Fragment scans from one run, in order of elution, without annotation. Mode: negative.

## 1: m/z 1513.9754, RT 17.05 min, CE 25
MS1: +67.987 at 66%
385.4061 (100), 267.2831 (100), 344.9479 (97), 308.5616 (95), 618.1543 (88), 153.7866 (74), 94.0375 (70)

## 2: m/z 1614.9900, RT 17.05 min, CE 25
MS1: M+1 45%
281.2505 (100), 301.9005 (65), 1478.9779 (62), 152.9952 (40), 299.8645 (37), 396.5712 (36), 309.6116 (36), 123.6612 (35), 87.0159 (32)

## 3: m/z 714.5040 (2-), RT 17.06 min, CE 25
281.2495 (100), 255.2340 (19), 417.2411 (16), 282.2525 (9), 152.9960 (8), 253.2177 (7), 391.2292 (7), 714.5042 (5), 1257.8905 (4), 733.9011 (4), 217.8128 (4), 146.7778 (4), 266.9067 (4), 165.0758 (4), 448.6203 (4), 766.9966 (3), 97.5531 (3)

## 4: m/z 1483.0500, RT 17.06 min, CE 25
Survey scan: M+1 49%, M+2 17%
281.2495 (100), 152.9956 (59), 279.2343 (43), 78.9581 (35), 309.2806 (27), 282.2522 (26), 417.2442 (19), 1483.0430 (16), 280.2390 (13), 307.2675 (13), 310.2856 (10), 445.2758 (9), 435.2528 (9), 415.2299 (9), 418.2473 (8), 96.9692 (8), 253.2190 (7), 726.5233 (7), 727.5305 (7), 697.4819 (7), 699.4954 (6), 416.2359 (6), 446.2788 (6), 698.4944 (6), 321.9479 (6), 509.1207 (5), 419.4004 (5), 274.2542 (5)

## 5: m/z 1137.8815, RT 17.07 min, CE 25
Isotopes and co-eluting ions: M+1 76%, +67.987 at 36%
112.9847 (100), 215.1065 (13), 215.1266 (12), 646.4525 (11), 864.7700 (10), 775.7032 (10), 166.1549 (9), 898.3774 (9)

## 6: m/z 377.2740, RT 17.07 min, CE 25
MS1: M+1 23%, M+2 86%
288.3902 (100), 118.7661 (95), 239.6927 (86), 82.8737 (85)

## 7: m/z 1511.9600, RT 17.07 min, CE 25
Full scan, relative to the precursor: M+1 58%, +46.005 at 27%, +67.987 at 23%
281.2503 (100), 255.2327 (63), 271.8654 (57), 114.0014 (55), 435.5331 (54), 103.1339 (45)

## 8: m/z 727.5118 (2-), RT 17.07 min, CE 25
281.2496 (100), 417.2434 (15), 152.9955 (10), 282.2519 (9), 727.5107 (5), 301.9027 (3), 283.2633 (3), 263.9089 (2), 1114.0677 (2), 302.6194 (2), 335.5771 (2)

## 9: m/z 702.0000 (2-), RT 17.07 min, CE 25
281.2501 (100), 255.2340 (73), 282.2525 (29), 301.9028 (19), 391.2277 (18), 256.2366 (16), 152.9952 (15), 253.2161 (12), 996.9919 (11), 92.9176 (9), 121.0031 (8), 94.8474 (8)

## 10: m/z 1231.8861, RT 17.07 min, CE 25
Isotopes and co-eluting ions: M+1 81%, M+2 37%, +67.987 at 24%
112.9851 (100), 217.8005 (12), 254.3013 (10), 1216.3146 (10), 120.1620 (10), 110.1039 (10), 124.0896 (9)

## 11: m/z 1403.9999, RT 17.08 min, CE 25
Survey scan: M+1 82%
255.2338 (100), 281.2497 (54), 152.9955 (43), 391.2271 (39), 673.4841 (38), 78.9582 (25), 1403.9980 (15), 409.2375 (15), 417.2430 (9), 729.5132 (4), 809.4751 (4), 96.9688 (3), 283.2659 (3), 253.2185 (2), 435.2550 (2)

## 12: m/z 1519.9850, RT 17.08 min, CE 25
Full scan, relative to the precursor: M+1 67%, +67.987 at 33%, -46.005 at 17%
281.2500 (100), 1451.9860 (53), 255.2348 (37), 217.1088 (17), 857.4915 (17), 152.9956 (14), 78.9578 (13), 216.6396 (11), 419.5145 (11), 164.3166 (11), 78.4527 (9)

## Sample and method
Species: Homo sapiens
Mass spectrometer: ABI Sciex 6600 TripleTOF
Sample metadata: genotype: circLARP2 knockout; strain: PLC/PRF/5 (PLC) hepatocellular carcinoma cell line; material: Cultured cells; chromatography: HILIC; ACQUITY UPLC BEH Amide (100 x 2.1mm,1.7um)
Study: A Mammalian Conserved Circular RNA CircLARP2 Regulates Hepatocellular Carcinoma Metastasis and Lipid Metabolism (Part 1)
